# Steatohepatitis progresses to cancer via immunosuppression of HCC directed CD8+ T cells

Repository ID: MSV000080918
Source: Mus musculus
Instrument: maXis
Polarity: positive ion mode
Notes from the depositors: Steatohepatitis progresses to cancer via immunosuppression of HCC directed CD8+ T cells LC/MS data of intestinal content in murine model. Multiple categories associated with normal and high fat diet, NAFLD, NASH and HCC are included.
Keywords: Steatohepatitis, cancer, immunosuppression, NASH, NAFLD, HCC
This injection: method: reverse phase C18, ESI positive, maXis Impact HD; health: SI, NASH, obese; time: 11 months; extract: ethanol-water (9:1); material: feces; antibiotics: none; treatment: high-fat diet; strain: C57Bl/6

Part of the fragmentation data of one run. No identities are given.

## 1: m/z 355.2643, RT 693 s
(134.999, 68%); (139.111, 91%); (208.144, 71%); (216.191, 100%); (228.146, 74%); (230.140, 68%); (276.325, 94%); (331.290, 74%); (332.305, 85%); (338.347, 82%)

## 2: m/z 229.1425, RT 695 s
(114.059, 13%); (119.975, 10%); (148.084, 8%); (150.124, 11%); (166.983, 12%); (203.131, 11%); (229.145, 100%)

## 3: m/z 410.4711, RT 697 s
(109.101, 11%); (148.085, 3%); (177.130, 3%); (226.258, 4%); (239.241, 4%); (287.164, 3%); (301.191, 4%); (389.749, 3%); (391.301, 3%); (410.474, 100%)

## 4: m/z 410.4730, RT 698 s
(109.099, 17%); (128.118, 5%); (162.125, 4%); (197.105, 4%); (226.113, 4%); (261.005, 3%); (368.793, 4%); (383.406, 5%); (404.764, 4%); (410.470, 100%)

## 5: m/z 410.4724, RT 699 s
(109.103, 3%); (127.110, 7%); (143.107, 4%); (186.219, 4%); (221.082, 3%); (251.098, 3%); (286.717, 2%); (374.285, 3%); (393.373, 3%); (410.473, 100%)

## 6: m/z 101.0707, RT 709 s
(98.008, 8%); (101.070, 100%)

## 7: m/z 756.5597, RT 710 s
(125.001, 2%); (146.984, 2%); (184.074, 28%); (185.083, 4%); (467.313, 3%); (467.814, 4%); (496.838, 2%); (502.333, 2%); (653.892, 2%); (756.560, 100%)

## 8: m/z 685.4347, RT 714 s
(151.156, 4%); (184.075, 17%); (222.163, 6%); (291.246, 3%); (316.221, 4%); (644.296, 4%); (645.532, 4%); (666.470, 3%); (683.522, 13%); (685.432, 100%)

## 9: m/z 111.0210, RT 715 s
(78.999, 9%); (88.002, 41%); (89.002, 19%); (97.009, 100%); (98.006, 44%); (100.014, 33%); (102.959, 18%); (106.015, 61%); (107.012, 36%); (109.017, 40%)

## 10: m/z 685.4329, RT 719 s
(83.088, 3%); (97.102, 2%); (184.075, 30%); (185.082, 6%); (418.299, 3%); (649.402, 3%); (682.395, 4%); (682.507, 4%); (683.520, 8%); (685.435, 100%)

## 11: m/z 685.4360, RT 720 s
(184.075, 39%); (184.891, 3%); (273.198, 2%); (291.281, 2%); (348.244, 3%); (467.376, 3%); (682.541, 2%); (683.492, 7%); (683.553, 8%); (685.435, 100%)

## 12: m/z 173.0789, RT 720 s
(130.064, 34%); (154.964, 5%); (155.042, 6%); (173.078, 100%)

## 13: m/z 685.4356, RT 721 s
(184.074, 36%); (203.126, 4%); (327.062, 3%); (332.270, 4%); (347.227, 3%); (487.795, 3%); (664.447, 3%); (683.421, 4%); (683.531, 11%); (685.437, 100%)

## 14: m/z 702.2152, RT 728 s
(223.064, 61%); (225.047, 49%); (285.012, 57%); (299.066, 72%); (355.071, 74%); (359.029, 26%); (371.104, 100%); (429.088, 26%); (445.121, 33%); (446.124, 23%)

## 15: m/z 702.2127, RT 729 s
(223.065, 46%); (225.046, 28%); (285.011, 33%); (299.064, 44%); (300.065, 26%); (355.075, 51%); (359.028, 20%); (371.103, 100%); (372.097, 23%); (445.119, 41%)

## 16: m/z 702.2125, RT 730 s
(223.068, 43%); (225.047, 35%); (285.012, 60%); (299.061, 81%); (355.072, 93%); (371.104, 100%); (372.101, 52%); (373.108, 30%); (429.091, 38%); (445.121, 70%)

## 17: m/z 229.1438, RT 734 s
(118.970, 9%); (148.089, 9%); (184.894, 4%); (229.144, 100%)

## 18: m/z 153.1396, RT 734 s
(79.041, 12%); (109.078, 8%); (112.068, 8%); (124.084, 7%); (133.929, 10%); (144.132, 13%); (149.025, 9%); (153.142, 100%)

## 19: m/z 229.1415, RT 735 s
(92.946, 5%); (119.976, 8%); (145.953, 14%); (166.982, 9%); (168.992, 8%); (186.973, 8%); (211.125, 8%); (229.142, 100%)

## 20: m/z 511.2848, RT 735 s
(142.939, 100%); (160.950, 9%); (256.261, 16%); (319.263, 14%); (430.138, 10%); (508.550, 98%); (509.360, 12%); (509.542, 32%); (509.587, 17%); (511.282, 45%)

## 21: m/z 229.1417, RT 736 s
(107.065, 12%); (148.085, 10%); (190.099, 7%); (211.133, 7%); (219.033, 6%); (229.144, 100%)

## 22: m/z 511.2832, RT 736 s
(142.939, 93%); (160.949, 7%); (250.171, 7%); (319.268, 18%); (441.350, 7%); (508.392, 7%); (508.547, 100%); (509.547, 63%); (509.590, 9%); (511.284, 16%)

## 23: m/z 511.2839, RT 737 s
(142.939, 100%); (256.266, 11%); (284.293, 9%); (319.268, 23%); (384.236, 10%); (459.343, 22%); (483.321, 10%); (508.548, 97%); (509.546, 59%); (511.285, 45%)

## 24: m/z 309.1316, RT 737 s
(95.084, 30%); (177.166, 24%); (200.852, 22%); (213.065, 35%); (221.082, 18%); (223.201, 17%); (247.242, 41%); (274.094, 30%); (283.154, 30%); (309.131, 100%)

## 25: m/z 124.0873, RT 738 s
(107.057, 1%); (124.088, 100%)

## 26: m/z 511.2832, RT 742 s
(138.068, 7%); (142.940, 62%); (147.128, 8%); (256.267, 7%); (317.291, 8%); (319.258, 15%); (339.298, 8%); (508.547, 100%); (509.551, 52%); (511.289, 31%)

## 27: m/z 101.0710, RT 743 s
(98.007, 6%); (101.071, 100%)

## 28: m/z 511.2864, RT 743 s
(99.118, 5%); (142.939, 100%); (161.133, 5%); (183.042, 4%); (221.154, 5%); (301.275, 7%); (459.359, 7%); (464.517, 5%); (508.549, 80%); (509.549, 31%)

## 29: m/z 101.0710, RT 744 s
(100.076, 32%); (101.071, 100%)

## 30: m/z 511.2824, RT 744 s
(142.938, 86%); (300.293, 8%); (374.184, 7%); (449.377, 7%); (459.351, 11%); (508.370, 7%); (508.544, 100%); (509.549, 54%); (509.620, 8%); (511.282, 21%)

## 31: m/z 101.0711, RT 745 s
(99.006, 6%); (101.072, 100%)

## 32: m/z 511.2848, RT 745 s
(142.026, 5%); (142.918, 7%); (142.941, 80%); (307.263, 5%); (319.264, 10%); (352.166, 5%); (508.547, 100%); (509.513, 5%); (509.555, 30%); (511.279, 19%)

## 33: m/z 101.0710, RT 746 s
(98.010, 2%); (101.072, 100%)

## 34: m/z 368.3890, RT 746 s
(111.116, 9%); (137.131, 8%); (197.063, 10%); (207.214, 8%); (237.121, 12%); (247.079, 9%); (279.240, 11%); (296.104, 10%); (366.377, 10%); (368.395, 100%)

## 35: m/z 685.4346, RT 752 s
(184.077, 14%); (279.163, 4%); (527.494, 5%); (545.515, 5%); (610.208, 5%); (649.500, 4%); (681.538, 6%); (683.445, 5%); (683.531, 23%); (685.436, 100%)

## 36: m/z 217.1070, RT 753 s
(133.934, 9%); (148.096, 17%); (153.935, 9%); (173.086, 12%); (217.108, 100%)

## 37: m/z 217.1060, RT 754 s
(133.932, 7%); (135.060, 6%); (145.079, 8%); (163.097, 10%); (170.158, 10%); (217.107, 100%)

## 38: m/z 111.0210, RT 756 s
(79.001, 22%); (87.990, 13%); (88.005, 44%); (97.011, 100%); (98.007, 14%); (106.011, 31%); (107.010, 14%); (111.019, 14%)

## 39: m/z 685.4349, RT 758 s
(124.085, 7%); (185.018, 6%); (295.930, 7%); (489.441, 9%); (648.467, 9%); (682.471, 7%); (682.539, 14%); (683.473, 11%); (683.528, 33%); (685.432, 100%)

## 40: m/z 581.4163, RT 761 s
(142.940, 19%); (164.921, 76%); (189.091, 17%); (275.168, 24%); (330.262, 15%); (537.426, 21%); (545.496, 16%); (579.262, 12%); (579.528, 13%); (581.414, 100%)

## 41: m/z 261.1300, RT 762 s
(111.947, 7%); (123.046, 12%); (145.066, 11%); (220.124, 11%); (230.891, 12%); (237.998, 12%); (238.882, 9%); (261.132, 100%)

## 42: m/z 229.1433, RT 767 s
(119.971, 12%); (120.963, 8%); (187.959, 17%); (190.105, 18%); (204.987, 10%); (213.119, 12%); (226.148, 12%); (229.144, 100%)

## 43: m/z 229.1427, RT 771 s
(97.101, 9%); (111.119, 9%); (121.064, 8%); (159.963, 8%); (163.962, 15%); (184.893, 6%); (185.092, 6%); (186.053, 6%); (229.143, 100%)

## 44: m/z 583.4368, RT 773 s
(189.091, 17%); (273.142, 11%); (275.164, 74%); (276.171, 18%); (330.249, 10%); (580.444, 15%); (580.536, 15%); (581.415, 73%); (581.515, 16%); (583.431, 100%)

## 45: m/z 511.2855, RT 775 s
(132.091, 6%); (142.940, 88%); (178.125, 6%); (241.159, 6%); (256.267, 12%); (457.850, 10%); (508.478, 11%); (508.548, 100%); (509.554, 48%); (511.280, 12%)

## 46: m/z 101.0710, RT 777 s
(100.075, 31%); (100.508, 4%); (101.070, 100%)

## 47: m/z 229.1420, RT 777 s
(81.067, 10%); (145.956, 7%); (146.089, 9%); (146.955, 6%); (149.070, 12%); (163.970, 6%); (184.896, 5%); (189.118, 11%); (190.068, 8%); (229.141, 100%)

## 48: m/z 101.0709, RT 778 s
(100.075, 58%); (101.070, 100%); (101.106, 8%)

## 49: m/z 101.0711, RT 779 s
(100.076, 82%); (101.071, 100%)

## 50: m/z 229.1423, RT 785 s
(143.990, 5%); (145.950, 6%); (147.112, 6%); (160.082, 7%); (161.087, 7%); (163.963, 11%); (187.814, 7%); (211.115, 12%); (212.234, 7%); (229.143, 100%)

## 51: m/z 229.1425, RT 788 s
(130.087, 7%); (142.997, 11%); (145.953, 8%); (163.964, 17%); (181.976, 7%); (184.094, 8%); (184.891, 9%); (189.110, 8%); (204.996, 8%); (229.141, 100%)

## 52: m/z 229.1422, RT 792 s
(95.085, 5%); (119.968, 6%); (142.994, 6%); (163.967, 6%); (164.963, 5%); (165.958, 6%); (169.125, 5%); (184.889, 6%); (186.984, 13%); (229.140, 100%)

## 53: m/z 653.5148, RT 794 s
(177.116, 8%); (308.276, 10%); (346.246, 13%); (357.279, 14%); (518.498, 8%); (635.513, 7%); (637.500, 8%); (650.496, 12%); (651.501, 79%); (653.511, 100%)

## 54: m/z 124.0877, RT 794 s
(106.029, 2%); (124.088, 100%)

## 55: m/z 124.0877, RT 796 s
(83.062, 11%); (124.088, 100%)

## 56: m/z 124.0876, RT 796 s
(97.042, 7%); (124.087, 100%)

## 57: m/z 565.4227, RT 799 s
(173.096, 14%); (258.161, 17%); (264.271, 25%); (265.254, 8%); (282.280, 7%); (330.258, 15%); (405.378, 14%); (544.514, 33%); (545.510, 19%); (565.424, 100%)

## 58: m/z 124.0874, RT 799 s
(78.032, 2%); (124.087, 100%)

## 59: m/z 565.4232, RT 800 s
(173.095, 15%); (258.160, 11%); (259.166, 4%); (264.272, 14%); (265.256, 6%); (330.254, 15%); (405.371, 9%); (544.511, 15%); (545.513, 11%); (565.424, 100%)

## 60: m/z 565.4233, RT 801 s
(173.096, 7%); (258.162, 22%); (259.165, 3%); (264.269, 8%); (330.252, 12%); (331.258, 3%); (405.371, 3%); (544.506, 11%); (545.509, 5%); (565.424, 100%)

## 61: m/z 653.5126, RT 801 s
(205.164, 5%); (346.250, 16%); (358.243, 5%); (377.324, 4%); (521.393, 4%); (584.505, 7%); (650.475, 7%); (651.443, 7%); (651.498, 22%); (653.512, 100%)

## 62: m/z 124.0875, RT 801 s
(84.055, 2%); (124.088, 100%)

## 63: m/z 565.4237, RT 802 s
(173.095, 11%); (174.099, 5%); (258.161, 15%); (264.272, 11%); (265.272, 6%); (330.254, 12%); (331.255, 5%); (544.510, 8%); (545.508, 6%); (565.424, 100%)

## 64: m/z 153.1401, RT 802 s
(152.080, 8%); (152.107, 13%); (153.077, 9%); (153.108, 11%); (153.138, 100%)

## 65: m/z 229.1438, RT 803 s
(103.049, 5%); (130.092, 6%); (137.985, 5%); (145.959, 4%); (160.094, 5%); (184.887, 7%); (189.113, 9%); (190.112, 5%); (213.113, 5%); (229.144, 100%)

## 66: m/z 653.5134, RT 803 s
(215.145, 3%); (306.276, 5%); (311.308, 4%); (317.219, 3%); (346.250, 5%); (650.477, 10%); (651.431, 4%); (651.499, 32%); (651.553, 4%); (653.513, 100%)

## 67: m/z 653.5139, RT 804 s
(123.120, 6%); (223.132, 4%); (276.173, 4%); (344.234, 5%); (346.247, 4%); (587.444, 4%); (650.489, 6%); (650.534, 4%); (651.495, 35%); (653.513, 100%)

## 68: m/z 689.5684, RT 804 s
(142.940, 9%); (244.734, 9%); (489.441, 9%); (635.492, 9%); (656.468, 10%); (686.547, 44%); (687.444, 10%); (687.498, 33%); (687.556, 50%); (689.575, 100%)

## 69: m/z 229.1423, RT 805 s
(119.978, 81%); (148.084, 85%); (163.961, 100%); (186.107, 85%); (227.084, 100%)

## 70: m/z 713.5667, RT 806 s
(115.040, 5%); (252.169, 5%); (311.208, 4%); (321.204, 4%); (363.212, 5%); (681.503, 11%); (710.533, 9%); (711.539, 13%); (711.567, 11%); (713.566, 100%)

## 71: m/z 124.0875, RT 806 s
(123.092, 4%); (124.041, 17%); (124.088, 100%)

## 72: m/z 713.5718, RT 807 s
(147.088, 5%); (253.185, 6%); (331.264, 10%); (649.550, 5%); (710.468, 5%); (710.554, 5%); (710.589, 5%); (711.435, 6%); (711.534, 8%); (713.570, 100%)

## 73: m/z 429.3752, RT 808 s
(90.979, 23%); (149.100, 35%); (165.088, 76%); (173.094, 24%); (176.087, 30%); (177.095, 25%); (191.113, 28%); (219.138, 37%); (229.158, 24%); (427.300, 100%)

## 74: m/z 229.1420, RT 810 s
(114.093, 6%); (118.968, 13%); (129.968, 5%); (145.952, 7%); (160.970, 7%); (162.123, 7%); (186.983, 4%); (189.112, 12%); (204.991, 7%); (229.143, 100%)

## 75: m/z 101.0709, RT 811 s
(100.076, 14%); (100.512, 4%); (101.070, 100%); (101.145, 3%)

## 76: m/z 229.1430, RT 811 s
(92.982, 10%); (119.973, 7%); (121.075, 17%); (130.092, 14%); (142.995, 13%); (154.070, 8%); (162.904, 7%); (183.971, 12%); (189.098, 11%); (229.142, 100%)

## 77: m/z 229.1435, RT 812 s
(145.953, 8%); (149.070, 7%); (163.967, 6%); (184.892, 14%); (189.113, 7%); (190.957, 8%); (205.988, 7%); (212.115, 10%); (212.145, 7%); (229.143, 100%)

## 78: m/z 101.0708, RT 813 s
(100.074, 10%); (100.117, 6%); (100.868, 3%); (101.070, 100%)

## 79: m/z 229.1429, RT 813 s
(91.983, 5%); (142.989, 5%); (171.979, 10%); (173.077, 7%); (173.096, 7%); (184.889, 6%); (185.885, 6%); (215.111, 6%); (227.230, 5%); (229.144, 100%)

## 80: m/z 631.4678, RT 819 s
(132.015, 4%); (267.134, 23%); (268.135, 7%); (324.208, 32%); (325.216, 5%); (628.499, 17%); (629.092, 5%); (629.375, 7%); (629.512, 64%); (631.469, 100%)

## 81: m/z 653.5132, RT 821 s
(275.167, 3%); (317.212, 4%); (344.234, 7%); (345.242, 5%); (346.255, 13%); (348.273, 6%); (356.379, 3%); (629.654, 4%); (651.496, 40%); (653.511, 100%)

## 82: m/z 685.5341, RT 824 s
(178.999, 3%); (300.286, 4%); (301.279, 3%); (597.195, 3%); (620.475, 3%); (631.476, 3%); (668.573, 3%); (682.627, 4%); (683.519, 25%); (685.538, 100%)

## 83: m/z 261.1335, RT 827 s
(95.086, 18%); (119.088, 18%); (194.871, 5%); (228.892, 12%); (261.135, 100%)

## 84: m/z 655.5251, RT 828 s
(233.155, 2%); (346.251, 6%); (347.254, 2%); (348.267, 3%); (349.270, 2%); (651.939, 2%); (652.503, 6%); (653.513, 78%); (655.529, 100%)

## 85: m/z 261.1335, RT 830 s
(116.978, 10%); (149.098, 9%); (189.089, 12%); (215.900, 7%); (238.885, 14%); (243.876, 7%); (261.135, 100%)

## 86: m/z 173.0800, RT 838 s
(157.086, 13%); (173.079, 100%)

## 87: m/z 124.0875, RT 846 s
(83.039, 2%); (124.088, 100%)

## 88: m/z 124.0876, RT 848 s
(123.049, 1%); (123.091, 10%); (123.962, 2%); (124.041, 11%); (124.062, 2%); (124.087, 100%)

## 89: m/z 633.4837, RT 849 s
(322.164, 4%); (562.540, 7%); (567.491, 5%); (613.516, 4%); (629.334, 4%); (630.518, 13%); (631.394, 9%); (631.463, 37%); (631.528, 33%); (633.483, 100%)

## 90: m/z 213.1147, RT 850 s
(97.101, 12%); (130.086, 23%); (142.102, 12%); (147.105, 16%); (183.110, 13%); (187.138, 10%); (195.130, 11%); (213.113, 100%)

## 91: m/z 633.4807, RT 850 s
(278.937, 5%); (281.153, 4%); (322.338, 4%); (389.238, 4%); (521.170, 5%); (615.520, 5%); (630.514, 19%); (631.465, 42%); (631.527, 42%); (633.488, 100%)

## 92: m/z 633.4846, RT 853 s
(216.107, 5%); (250.190, 5%); (324.195, 5%); (359.292, 5%); (396.211, 5%); (613.498, 6%); (630.522, 16%); (631.473, 42%); (631.522, 46%); (633.485, 100%)

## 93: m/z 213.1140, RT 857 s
(130.087, 45%); (154.120, 11%); (170.196, 8%); (172.072, 6%); (184.190, 8%); (213.113, 100%)

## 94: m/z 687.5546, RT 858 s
(149.134, 3%); (223.139, 4%); (487.398, 3%); (633.486, 7%); (667.792, 3%); (684.558, 8%); (685.427, 3%); (685.456, 3%); (685.541, 30%); (687.554, 100%)

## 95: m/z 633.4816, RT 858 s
(227.105, 6%); (228.117, 4%); (268.136, 4%); (323.199, 4%); (326.211, 8%); (629.515, 5%); (630.509, 17%); (631.479, 25%); (631.530, 25%); (633.482, 100%)

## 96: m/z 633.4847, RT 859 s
(174.063, 6%); (227.099, 4%); (241.123, 7%); (267.140, 7%); (324.203, 9%); (565.451, 6%); (630.515, 14%); (631.476, 7%); (631.527, 22%); (633.485, 100%)

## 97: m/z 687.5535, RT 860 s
(263.163, 6%); (487.415, 3%); (588.464, 4%); (633.468, 6%); (684.487, 3%); (684.566, 11%); (685.163, 3%); (685.429, 4%); (685.535, 22%); (687.554, 100%)

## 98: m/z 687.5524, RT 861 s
(101.069, 8%); (263.163, 8%); (277.247, 3%); (545.414, 4%); (547.352, 3%); (633.469, 6%); (674.442, 3%); (685.436, 4%); (685.540, 17%); (687.556, 100%)

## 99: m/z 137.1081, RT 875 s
(136.090, 24%); (136.115, 15%); (137.076, 24%); (137.109, 100%)

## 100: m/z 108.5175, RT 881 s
(98.004, 22%); (100.015, 100%); (100.863, 11%); (106.012, 31%); (107.013, 29%)
